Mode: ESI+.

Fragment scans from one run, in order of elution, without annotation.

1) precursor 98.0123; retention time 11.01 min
Peak m/z: 71.733 72.939 87.564 95.932
norm. int.: 183 999 200 166

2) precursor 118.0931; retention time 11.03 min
Peak m/z: 77.940 100.076 106.034 107.899 108.032 110.143 113.965 114.006
norm. int.: 453 981 434 188 302 226 999 207

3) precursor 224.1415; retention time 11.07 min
Peak m/z: 91.054 93.069 102.049 109.101 119.056 120.055 121.065 132.966 137.097 148.962 149.023 165.057 165.071 166.064 184.956 195.977 200.005 224.144
norm. int.: 749 242 95 84 90 133 319 199 90 84 125 999 131 90 139 98 87 174

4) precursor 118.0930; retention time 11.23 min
Peak m/z: 83.008 90.901 93.029 93.064 97.986 114.047
norm. int.: 278 583 361 694 915 999

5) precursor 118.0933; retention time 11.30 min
Peak m/z: 88.907 92.048 96.982 104.016 105.040 111.995 116.078 118.096
norm. int.: 286 384 231 307 736 220 340 999

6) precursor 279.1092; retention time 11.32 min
Peak m/z: 95.005 114.985 136.953 149.015 149.025 149.986 153.956 163.978 171.040 176.985 179.002 194.996 201.049 202.999 203.002 205.016 219.054 219.066
norm. int.: 414 508 707 309 834 326 729 298 348 999 409 436 431 514 596 684 514 651

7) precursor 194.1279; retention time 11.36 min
Peak m/z: 82.004 89.038 105.071 106.072 107.048 108.903 129.066 133.062 135.045 135.059 147.040 148.113 151.938 166.998 172.972 174.863 188.984 192.139
norm. int.: 62 86 195 58 520 69 58 235 999 235 58 66 71 64 91 58 80 64

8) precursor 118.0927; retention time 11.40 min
Peak m/z: 105.039 106.072 108.040 112.954 116.073
norm. int.: 999 266 777 200 533

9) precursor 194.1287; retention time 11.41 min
Peak m/z: 79.058 86.986 89.038 90.042 105.068 106.075 107.049 119.083 121.017 125.003 133.066 135.044 136.044 136.072 138.067 153.053 172.980 176.068
norm. int.: 76 59 117 64 121 64 623 69 69 69 131 999 169 105 128 78 74 67

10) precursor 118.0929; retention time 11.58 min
Peak m/z: 87.056 87.907 91.055 98.006 99.946 102.054 113.965 115.965
norm. int.: 382 558 617 764 646 823 793 999

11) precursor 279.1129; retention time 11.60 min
Peak m/z: 134.971 135.940 149.023 149.033 153.958 158.969 163.972 167.035 173.054 176.988 177.001 177.987 178.997 196.001 219.046 219.059 221.009 238.044
norm. int.: 140 167 545 146 391 246 151 208 154 999 146 135 229 151 146 473 138 143

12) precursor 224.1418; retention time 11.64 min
Peak m/z: 85.105 91.053 91.062 93.071 102.959 103.054 106.923 119.046 119.054 121.064 132.068 136.045 155.975 159.945 163.075 165.056 169.999 206.080
norm. int.: 93 421 84 999 111 325 90 108 96 322 93 108 186 136 87 702 84 96
